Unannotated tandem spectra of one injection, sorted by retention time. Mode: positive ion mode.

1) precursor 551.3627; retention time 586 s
144.995 (16)
152.002 (17)
156.012 (12)
158.001 (26)
159.982 (31)
170.005 (66)
172.022 (27)
173.999 (52)
184.021 (52)
186.018 (21)
188.014 (100)
198.034 (50)
200.032 (17)
202.034 (33)
203.024 (14)
208.088 (19)
212.044 (18)
213.046 (13)
226.097 (26)
240.080 (19)
241.082 (23)
268.109 (15)
281.112 (14)
282.138 (29)
283.137 (39)
284.139 (34)
300.142 (13)
301.143 (42)
315.171 (13)
319.162 (22)
320.155 (14)
333.178 (24)
351.186 (15)
351.219 (13)
401.193 (13)
415.218 (19)

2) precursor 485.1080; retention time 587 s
147.114 (51)
151.147 (53)
152.998 (56)
155.006 (76)
177.104 (67)
187.891 (54)
190.868 (72)
191.074 (56)
191.132 (58)
195.876 (58)
196.951 (76)
204.915 (76)
211.050 (53)
214.919 (65)
228.057 (79)
233.188 (56)
250.983 (62)
252.006 (78)
256.258 (56)
271.108 (68)
273.047 (63)
282.126 (56)
283.052 (67)
284.044 (81)
290.039 (62)
294.236 (60)
299.146 (59)
302.050 (55)
314.916 (58)
318.936 (64)
364.945 (100)
372.903 (74)
375.978 (58)
421.148 (53)
483.352 (96)
485.110 (83)

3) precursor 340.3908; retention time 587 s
145.997 (78)
146.980 (71)
148.979 (70)
149.943 (55)
151.871 (48)
155.988 (51)
159.972 (58)
163.009 (64)
165.872 (61)
169.098 (65)
171.029 (74)
171.896 (55)
174.997 (65)
180.075 (86)
186.050 (84)
186.208 (61)
190.883 (45)
194.034 (87)
195.041 (57)
203.181 (54)
205.186 (55)
213.103 (64)
228.040 (49)
233.873 (58)
235.836 (64)
240.930 (52)
251.060 (64)
260.826 (51)
260.975 (51)
272.109 (70)
281.876 (62)
285.134 (59)
289.188 (100)
291.126 (61)
313.094 (61)
336.002 (48)

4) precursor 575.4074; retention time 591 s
146.898 (6)
162.993 (6)
169.051 (7)
173.884 (7)
185.007 (7)
189.894 (7)
211.149 (6)
223.169 (6)
227.062 (6)
234.838 (9)
254.051 (6)
262.157 (6)
266.818 (6)
277.220 (15)
278.223 (12)
290.212 (7)
297.140 (6)
303.961 (7)
310.739 (6)
310.975 (7)
346.758 (6)
360.969 (6)
375.269 (6)
384.197 (6)
389.997 (6)
396.977 (6)
399.929 (7)
411.180 (6)
419.369 (7)
424.801 (7)
428.088 (6)
434.314 (6)
435.092 (6)
478.135 (7)
573.327 (6)
575.412 (100)

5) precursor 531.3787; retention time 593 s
178.062 (81)
179.045 (59)
189.011 (66)
191.027 (61)
192.008 (100)
200.874 (57)
205.030 (57)
208.831 (62)
208.933 (56)
225.824 (62)
233.121 (55)
233.193 (85)
234.810 (59)
246.830 (63)
288.937 (75)
300.914 (64)
303.012 (57)
307.753 (56)
344.143 (57)
415.134 (77)
419.146 (64)
421.411 (55)
423.780 (68)
433.145 (77)
434.366 (65)

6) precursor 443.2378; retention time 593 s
155.016 (17)
167.105 (31)
173.011 (18)
176.977 (15)
183.103 (29)
189.018 (21)
193.018 (16)
202.026 (18)
204.007 (35)
205.010 (15)
209.002 (17)
216.014 (18)
226.060 (19)
312.329 (17)
329.096 (26)
331.108 (100)
331.171 (17)
332.120 (28)
335.797 (15)
443.243 (51)

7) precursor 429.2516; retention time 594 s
149.023 (12)
153.053 (13)
167.106 (13)
185.118 (11)
189.013 (31)
200.805 (10)
203.131 (21)
266.073 (11)
270.896 (11)
301.130 (14)
301.151 (13)
304.818 (11)
311.293 (100)
312.299 (37)
312.813 (12)
315.132 (12)
317.143 (15)
346.157 (37)
348.168 (22)
351.185 (13)
358.762 (11)
364.174 (15)
370.167 (17)
378.194 (10)
379.196 (11)
386.169 (10)
427.307 (27)
429.256 (44)

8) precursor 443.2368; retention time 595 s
145.968 (18)
155.990 (13)
156.023 (8)
159.978 (19)
160.952 (13)
160.994 (13)
163.972 (7)
169.999 (8)
171.002 (8)
178.017 (10)
179.003 (10)
188.012 (11)
191.974 (21)
202.029 (8)
204.008 (9)
216.012 (17)
222.011 (10)
234.018 (15)
248.025 (9)
254.103 (24)
255.105 (9)
262.013 (100)
263.018 (9)
291.122 (8)
310.137 (8)
327.266 (14)
328.138 (7)
328.158 (9)
331.109 (9)
346.136 (11)
360.187 (12)
372.132 (8)
374.134 (55)
399.196 (9)
441.220 (13)
443.242 (98)

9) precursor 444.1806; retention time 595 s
145.970 (44)
152.001 (16)
156.965 (21)
159.982 (19)
161.981 (15)
169.024 (14)
170.001 (17)
171.967 (19)
172.010 (21)
173.983 (22)
177.992 (14)
182.025 (19)
184.016 (20)
185.999 (19)
187.972 (21)
188.135 (16)
190.028 (16)
191.974 (100)
192.988 (17)
198.039 (21)
200.996 (15)
203.080 (17)
204.006 (29)
212.047 (22)
222.019 (34)
223.989 (16)
226.087 (18)
227.067 (17)
230.053 (23)
238.018 (20)
244.061 (17)
254.095 (62)
254.165 (15)
262.012 (20)
333.398 (15)
341.178 (15)

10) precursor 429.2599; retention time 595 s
145.021 (34)
145.988 (26)
147.016 (25)
148.991 (28)
152.984 (29)
153.035 (27)
153.126 (30)
154.954 (26)
157.078 (27)
159.056 (29)
169.009 (29)
171.010 (37)
176.048 (30)
179.153 (39)
189.013 (79)
191.037 (26)
197.898 (30)
217.045 (35)
248.996 (31)
252.077 (37)
266.871 (31)
276.005 (28)
279.883 (30)
294.056 (33)
300.098 (30)
301.148 (59)
311.291 (100)
315.112 (39)
315.169 (26)
318.121 (30)
320.858 (33)
342.971 (28)
346.158 (51)
352.195 (30)
352.315 (33)
364.783 (29)

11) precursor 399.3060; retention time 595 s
148.012 (8)
156.998 (13)
158.011 (8)
170.011 (11)
175.007 (10)
175.149 (10)
184.073 (8)
195.057 (9)
197.025 (10)
200.890 (13)
201.036 (14)
205.026 (10)
206.044 (10)
209.836 (8)
213.254 (9)
226.245 (11)
233.994 (8)
243.877 (9)
245.810 (10)
264.876 (8)
266.922 (8)
267.094 (9)
278.893 (8)
281.024 (9)
283.145 (10)
283.260 (13)
298.214 (11)
311.290 (13)
326.085 (8)
330.950 (8)
345.198 (10)
348.905 (8)
358.168 (8)
361.197 (8)
364.392 (8)
399.306 (100)

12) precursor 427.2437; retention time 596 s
149.037 (15)
150.976 (17)
151.114 (15)
154.997 (12)
160.987 (16)
167.108 (78)
168.105 (25)
169.114 (32)
171.003 (20)
181.015 (13)
181.120 (12)
182.049 (13)
184.001 (13)
184.067 (12)
184.989 (15)
189.014 (70)
196.973 (19)
197.079 (14)
199.138 (13)
200.052 (13)
204.163 (13)
208.864 (16)
215.018 (12)
244.929 (17)
255.226 (20)
282.101 (13)
301.139 (82)
306.963 (18)
311.299 (42)
315.117 (100)
316.126 (18)
317.136 (23)
325.021 (18)
333.155 (14)
365.207 (23)
377.194 (17)

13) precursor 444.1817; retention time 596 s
145.965 (39)
146.970 (35)
154.962 (27)
155.986 (41)
156.002 (29)
161.964 (32)
163.978 (28)
167.986 (37)
173.019 (26)
173.995 (45)
174.970 (32)
177.173 (32)
185.998 (98)
186.023 (27)
188.017 (65)
191.971 (100)
193.024 (27)
200.034 (28)
202.027 (27)
212.056 (66)
213.055 (30)
217.020 (28)
217.069 (33)
222.017 (34)
226.062 (33)
228.009 (31)
229.055 (28)
236.029 (30)
254.092 (66)
254.115 (48)
255.111 (61)
257.131 (36)
262.016 (91)
267.809 (30)
269.913 (30)
290.943 (37)

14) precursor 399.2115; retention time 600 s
146.000 (5)
150.114 (3)
159.988 (3)
171.001 (6)
172.002 (3)
173.997 (4)
176.009 (3)
177.121 (3)
181.039 (5)
186.074 (3)
188.015 (4)
193.065 (4)
202.043 (5)
208.994 (4)
224.054 (3)
225.066 (5)
238.060 (3)
263.056 (5)
264.162 (3)
268.095 (4)
269.083 (6)
283.262 (11)
287.088 (100)
287.137 (6)
288.099 (15)
296.287 (3)
300.124 (3)
311.290 (3)
312.304 (5)
325.203 (3)
329.205 (3)
366.289 (4)
382.403 (6)
392.158 (3)
397.299 (3)
399.214 (16)

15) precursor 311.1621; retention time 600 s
146.073 (9)
159.134 (1)
161.060 (1)
161.098 (100)
162.100 (13)
163.102 (1)
170.106 (1)
177.056 (10)
195.046 (1)
203.103 (2)
216.888 (1)

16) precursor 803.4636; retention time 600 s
157.006 (1)
161.077 (2)
167.104 (2)
170.038 (2)
177.909 (2)
187.025 (2)
192.043 (2)
203.144 (1)
224.062 (1)
226.080 (1)
251.082 (2)
293.148 (1)
301.137 (4)
309.367 (2)
315.119 (4)
326.074 (1)
341.860 (1)
366.217 (1)
399.204 (12)
401.222 (2)
407.979 (2)
419.021 (2)
425.202 (2)
427.244 (100)
428.249 (19)
429.255 (4)
430.267 (2)
481.189 (1)
486.293 (1)
494.077 (2)
512.767 (2)
533.222 (1)
571.821 (2)
621.877 (2)
629.152 (2)
639.620 (2)

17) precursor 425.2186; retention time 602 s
145.988 (7)
149.023 (8)
153.999 (7)
159.985 (9)
163.003 (6)
167.105 (66)
168.108 (10)
170.010 (9)
171.003 (20)
172.007 (9)
173.015 (10)
175.004 (6)
181.058 (6)
185.112 (6)
189.015 (56)
190.997 (6)
198.044 (12)
221.081 (6)
223.062 (6)
226.070 (8)
254.090 (6)
301.144 (39)
310.163 (6)
315.119 (100)
316.116 (18)
317.143 (8)
318.121 (6)
333.100 (6)
336.191 (9)
342.230 (6)
352.206 (6)
354.210 (21)
361.401 (6)
365.197 (11)
366.217 (6)
368.218 (7)

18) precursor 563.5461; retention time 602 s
149.129 (5)
152.149 (3)
153.129 (5)
153.156 (2)
156.146 (5)
165.160 (3)
167.140 (2)
167.158 (2)
170.156 (4)
177.161 (6)
179.044 (3)
179.177 (3)
184.174 (3)
187.903 (2)
191.025 (3)
191.184 (3)
195.173 (3)
205.212 (4)
209.186 (3)
209.213 (3)
226.212 (4)
240.225 (3)
247.239 (11)
248.245 (7)
265.250 (16)
266.263 (8)
281.284 (3)
282.278 (100)
283.280 (17)
284.296 (3)
300.036 (3)
309.149 (2)
324.044 (2)
416.231 (2)
449.658 (2)
561.400 (12)

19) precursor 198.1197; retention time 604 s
145.946 (6)
145.963 (9)
146.943 (9)
149.978 (8)
152.973 (10)
153.101 (11)
153.960 (18)
154.968 (11)
155.003 (8)
155.977 (18)
156.976 (8)
158.961 (100)
158.994 (8)
159.949 (6)
159.971 (11)
160.001 (9)
160.971 (10)
163.972 (8)
170.049 (6)
170.979 (12)
171.001 (7)
173.076 (9)
173.963 (8)
176.977 (10)
177.955 (16)
183.072 (9)
190.990 (21)

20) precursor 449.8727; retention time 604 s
146.993 (8)
161.064 (15)
164.000 (4)
167.019 (3)
171.005 (3)
172.009 (4)
174.003 (3)
174.032 (4)
184.020 (3)
186.020 (4)
207.073 (3)
212.024 (4)
233.997 (3)
234.075 (4)
236.991 (4)
239.143 (3)
245.230 (4)
248.244 (4)
276.145 (3)
295.993 (5)
302.241 (4)
308.235 (7)
308.739 (9)
309.236 (100)
309.299 (4)
309.739 (27)
310.241 (8)
310.281 (5)
313.993 (4)
325.251 (16)
338.108 (3)
339.206 (6)
354.220 (7)
372.183 (4)
385.092 (4)
425.157 (3)

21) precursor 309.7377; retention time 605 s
145.870 (9)
146.074 (40)
151.021 (8)
152.123 (11)
157.097 (10)
157.993 (8)
161.103 (100)
161.129 (11)
162.100 (11)
171.085 (9)
175.148 (11)
177.053 (15)
178.076 (12)
181.159 (8)
182.025 (11)
182.049 (8)
186.029 (9)
201.037 (9)
203.145 (13)
203.991 (8)
204.086 (20)
211.005 (10)
211.044 (10)
223.062 (10)
226.215 (15)
236.885 (9)
249.215 (8)
252.113 (10)
253.969 (9)
256.035 (9)
259.055 (9)
268.090 (10)
268.259 (11)
288.241 (10)
294.056 (8)
297.046 (9)

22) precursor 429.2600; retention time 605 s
145.993 (13)
147.013 (15)
155.006 (19)
160.013 (12)
164.030 (17)
167.103 (19)
167.119 (21)
169.017 (44)
172.004 (16)
181.025 (15)
185.110 (12)
186.020 (15)
188.020 (14)
189.015 (100)
190.015 (19)
194.010 (14)
200.034 (24)
216.050 (12)
220.986 (13)
221.096 (13)
223.057 (16)
225.084 (17)
226.090 (13)
236.066 (12)
251.135 (13)
266.092 (15)
301.135 (46)
302.150 (16)
311.298 (45)
315.117 (48)
316.115 (18)
317.131 (38)
320.223 (13)
337.198 (14)
427.248 (29)
429.255 (31)

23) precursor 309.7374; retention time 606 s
145.990 (6)
146.080 (6)
149.934 (4)
151.109 (5)
153.076 (5)
153.127 (5)
159.994 (4)
161.064 (14)
161.098 (100)
162.105 (7)
174.894 (4)
177.054 (7)
183.874 (5)
188.031 (4)
199.996 (5)
201.880 (5)
204.088 (11)
206.076 (6)
212.014 (5)
222.947 (7)
229.897 (5)
234.033 (5)
237.091 (8)
238.872 (5)
240.038 (5)
241.138 (5)
246.089 (5)
248.907 (5)
250.082 (5)
255.899 (9)
270.276 (5)
270.300 (6)
272.879 (5)
283.772 (4)
293.197 (5)
293.895 (7)

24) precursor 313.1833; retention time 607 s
146.072 (11)
151.014 (4)
153.028 (5)
161.059 (11)
161.098 (100)
162.103 (10)
162.983 (3)
171.019 (3)
177.051 (9)
178.059 (4)
181.011 (5)
182.886 (3)
191.079 (3)
207.018 (6)
225.038 (5)
270.279 (4)
272.937 (3)

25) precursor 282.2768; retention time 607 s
147.128 (9)
148.040 (9)
149.136 (45)
150.026 (8)
153.130 (23)
156.151 (15)
156.165 (17)
157.136 (10)
163.147 (22)
167.135 (11)
167.154 (8)
168.955 (10)
172.861 (14)
178.121 (9)
178.163 (12)
180.169 (9)
184.205 (32)
184.878 (10)
188.889 (17)
191.190 (11)
196.192 (9)
196.210 (9)
198.223 (24)
200.196 (8)
202.879 (11)
208.887 (10)
215.055 (11)
218.871 (20)
222.889 (9)
226.272 (8)
226.906 (10)
236.239 (8)
238.262 (25)
240.271 (100)
247.275 (9)
264.276 (15)

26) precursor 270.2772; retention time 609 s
144.964 (7)
149.042 (10)
149.134 (5)
149.967 (5)
151.066 (6)
158.158 (17)
164.058 (6)
167.845 (6)
168.046 (6)
169.001 (5)
172.164 (18)
173.872 (5)
179.076 (8)
184.046 (8)
186.036 (9)
188.004 (6)
193.978 (10)
200.053 (6)
200.203 (5)
201.054 (7)
204.867 (6)
206.970 (6)
207.882 (5)
209.015 (6)
209.921 (8)
210.066 (6)
212.056 (11)
212.240 (14)
224.103 (8)
228.227 (10)
229.230 (7)
232.069 (6)
241.118 (7)
249.049 (6)
253.107 (6)
270.275 (100)

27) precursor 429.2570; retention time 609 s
158.956 (27)
161.006 (19)
161.985 (27)
164.004 (18)
166.016 (22)
167.009 (20)
167.100 (18)
168.106 (17)
171.003 (21)
171.020 (25)
173.011 (22)
189.016 (77)
201.010 (30)
203.126 (18)
205.033 (37)
211.037 (19)
226.104 (23)
256.102 (17)
269.860 (25)
277.063 (20)
279.165 (17)
301.157 (31)
311.291 (50)
312.287 (22)
315.126 (34)
316.112 (25)
317.136 (65)
327.107 (20)
334.174 (17)
348.184 (30)
349.219 (19)
368.183 (19)
408.190 (25)
427.261 (22)
427.337 (18)
429.263 (100)

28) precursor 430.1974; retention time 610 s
145.971 (100)
154.011 (50)
156.104 (48)
159.979 (40)
161.959 (39)
163.987 (29)
164.984 (40)
167.110 (28)
169.148 (30)
170.019 (42)
173.995 (33)
181.870 (24)
184.010 (45)
185.021 (32)
185.989 (25)
186.021 (37)
188.013 (79)
191.982 (34)
192.981 (63)
197.905 (28)
207.075 (26)
213.007 (24)
222.047 (25)
239.079 (31)
267.116 (37)
272.105 (29)
279.958 (32)
281.871 (27)
301.137 (77)
311.292 (90)
312.296 (80)
317.142 (66)
317.897 (29)
329.162 (50)
380.078 (24)
428.343 (29)

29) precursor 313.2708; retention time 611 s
144.992 (4)
146.077 (4)
147.112 (4)
148.083 (4)
149.975 (6)
152.004 (5)
156.005 (5)
157.984 (4)
158.155 (5)
161.098 (38)
162.097 (18)
164.120 (4)
165.001 (4)
169.032 (5)
175.115 (4)
177.057 (8)
182.872 (9)
183.864 (4)
186.876 (4)
189.092 (7)
195.024 (8)
197.090 (5)
202.863 (4)
208.834 (5)
214.219 (13)
225.050 (4)
226.223 (6)
230.944 (9)
240.924 (5)
270.284 (100)
271.280 (20)
277.800 (4)
297.215 (6)
302.303 (7)
303.293 (5)
308.171 (5)

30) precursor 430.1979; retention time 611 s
149.032 (22)
154.995 (31)
157.988 (24)
160.963 (28)
165.035 (22)
170.003 (25)
173.991 (22)
174.016 (29)
175.000 (26)
176.039 (25)
182.055 (22)
183.008 (24)
186.997 (24)
188.011 (22)
189.017 (45)
192.978 (28)
199.067 (24)
209.003 (25)
252.137 (25)
281.915 (23)
296.986 (29)
310.846 (24)
311.287 (100)
311.318 (59)
312.297 (27)
317.134 (41)
321.013 (24)
329.137 (27)
329.165 (26)
347.188 (43)
359.215 (28)
367.248 (24)
368.212 (23)
389.320 (22)
390.752 (22)
412.242 (26)

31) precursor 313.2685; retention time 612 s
144.983 (4)
146.071 (11)
156.890 (7)
157.020 (4)
161.095 (33)
162.096 (12)
172.166 (6)
173.869 (4)
176.060 (4)
177.007 (4)
177.057 (6)
179.166 (5)
181.027 (6)
181.162 (4)
186.003 (6)
196.861 (6)
200.194 (8)
202.013 (5)
208.911 (5)
213.128 (4)
214.221 (5)
215.060 (4)
216.875 (5)
216.988 (4)
225.039 (6)
230.266 (5)
242.176 (6)
267.955 (5)
270.277 (100)
271.279 (13)
272.982 (4)
282.195 (4)
293.983 (6)
294.046 (5)
302.307 (15)
305.003 (4)

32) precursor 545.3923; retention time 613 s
144.992 (69)
155.989 (79)
157.157 (76)
161.062 (79)
162.987 (100)
177.076 (69)
212.079 (93)
215.108 (72)
239.017 (65)
247.205 (75)
267.258 (68)
270.280 (76)
292.003 (81)
297.078 (76)
298.954 (67)
317.764 (78)
321.170 (76)
341.206 (72)
346.770 (72)
347.043 (72)
354.202 (81)
358.073 (72)
364.902 (74)
369.196 (71)
372.973 (89)
384.967 (71)
387.238 (68)
424.951 (78)
433.200 (72)
450.153 (65)
518.307 (69)

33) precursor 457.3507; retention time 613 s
181.952 (4)
192.005 (5)
200.197 (6)
203.184 (4)
243.039 (5)
245.070 (5)
246.893 (4)
290.925 (4)
302.734 (5)
303.747 (4)
314.392 (4)
375.096 (4)
457.348 (100)

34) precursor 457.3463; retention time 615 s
161.071 (3)
166.983 (3)
174.869 (4)
177.935 (3)
180.061 (3)
181.056 (3)
184.994 (3)
187.815 (3)
189.038 (3)
208.994 (3)
224.041 (2)
233.049 (4)
234.072 (3)
245.040 (3)
250.067 (3)
251.135 (5)
256.279 (2)
262.023 (4)
271.971 (3)
281.053 (3)
286.803 (3)
287.934 (4)
293.082 (3)
295.926 (3)
296.145 (3)
302.941 (3)
319.202 (5)
325.864 (2)
344.175 (2)
349.257 (4)
358.372 (3)
381.938 (3)
421.677 (3)
435.148 (3)
436.763 (3)
457.350 (100)

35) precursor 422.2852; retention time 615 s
145.992 (12)
147.016 (10)
149.025 (100)
150.031 (21)
153.989 (7)
160.014 (10)
163.036 (10)
163.887 (8)
168.002 (10)
168.867 (9)
170.017 (9)
181.014 (26)
181.044 (8)
184.011 (12)
184.978 (7)
184.997 (7)
185.892 (8)
194.011 (10)
198.057 (7)
199.001 (9)
200.899 (7)
233.940 (9)
242.020 (7)
247.168 (10)
262.760 (9)
293.140 (8)
296.135 (7)
313.252 (7)
323.173 (8)
325.862 (7)
336.228 (12)
346.806 (8)
350.344 (9)
353.230 (10)
354.208 (12)
402.174 (7)

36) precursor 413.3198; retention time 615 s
144.869 (10)
147.082 (8)
153.973 (10)
170.007 (15)
173.998 (14)
182.024 (8)
183.072 (9)
184.033 (11)
184.077 (11)
188.028 (9)
198.037 (8)
202.031 (8)
213.074 (9)
216.067 (7)
226.078 (11)
254.203 (9)
275.078 (11)
287.060 (10)
311.285 (7)
331.871 (8)
351.199 (9)
352.232 (10)
353.231 (14)
353.398 (8)
354.223 (8)
355.271 (14)
360.246 (9)
371.171 (9)
371.200 (12)
372.172 (15)
372.194 (20)
389.216 (9)
395.993 (8)
396.423 (10)
397.371 (10)
413.321 (100)

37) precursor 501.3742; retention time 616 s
153.066 (4)
155.001 (4)
160.030 (3)
161.075 (3)
162.878 (6)
164.970 (4)
177.892 (4)
179.015 (4)
187.909 (4)
193.981 (5)
202.039 (5)
249.017 (4)
262.050 (4)
265.959 (3)
306.068 (3)
311.040 (3)
335.109 (4)
335.166 (3)
359.217 (4)
365.386 (4)
404.906 (4)
421.121 (4)
499.379 (4)
501.378 (100)

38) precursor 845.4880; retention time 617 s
146.061 (2)
171.006 (2)
189.015 (1)
198.935 (2)
204.995 (1)
228.053 (1)
253.877 (2)
278.096 (1)
280.745 (2)
281.002 (2)
301.144 (13)
301.241 (2)
302.147 (3)
304.283 (2)
305.901 (1)
308.920 (2)
315.112 (2)
316.142 (2)
330.830 (1)
333.163 (2)
338.140 (1)
427.244 (100)
428.248 (29)
429.265 (7)
430.259 (2)
439.324 (2)
441.221 (13)
441.303 (1)
442.234 (2)
443.215 (10)
444.217 (2)
512.808 (2)
583.272 (2)
689.224 (2)
815.387 (2)
840.801 (2)

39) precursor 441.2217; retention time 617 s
148.998 (5)
153.066 (6)
157.992 (7)
163.072 (20)
163.098 (9)
172.043 (7)
181.084 (53)
182.082 (8)
189.017 (42)
194.051 (6)
208.039 (6)
213.153 (6)
223.075 (6)
237.036 (6)
269.040 (6)
270.127 (6)
283.169 (8)
288.070 (7)
289.061 (8)
301.138 (9)
301.181 (15)
302.152 (6)
303.133 (8)
322.820 (5)
329.099 (100)
329.138 (18)
330.100 (20)
331.089 (7)
332.134 (6)
349.177 (6)
359.051 (6)
378.428 (6)
395.980 (6)
401.305 (7)
424.154 (7)
441.226 (50)

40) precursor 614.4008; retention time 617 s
151.994 (21)
158.977 (12)
161.991 (20)
164.999 (14)
166.004 (14)
167.014 (21)
170.018 (13)
173.998 (14)
179.019 (17)
188.013 (12)
202.037 (16)
213.048 (11)
224.048 (26)
229.050 (15)
238.058 (30)
242.816 (12)
244.063 (12)
274.079 (13)
275.063 (11)
277.084 (17)
278.093 (31)
293.105 (12)
318.231 (22)
328.120 (11)
332.135 (28)
333.143 (23)
334.162 (100)
335.167 (61)
336.161 (21)
353.165 (11)
364.175 (13)
366.180 (14)
366.223 (14)
367.197 (14)
427.237 (25)
442.240 (12)

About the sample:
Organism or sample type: Pseudomonas psychrophila
Study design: Pseudomonas psychrophila JB418 was grown on 10% cheese curd agar and extracted with acetonitrile for LC-MS/MS. Individual biological replicates, a pooled replicate, medium controls and solvent blanks were analysed.
Sample: medium: 10% cheese curd agar; extract: acetonitrile; method: Bruker compact qTOF, 90% methanol; strain: JB418
Data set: 20200311 Pseudomonas psychrophila sp JB418 MS2
MassIVE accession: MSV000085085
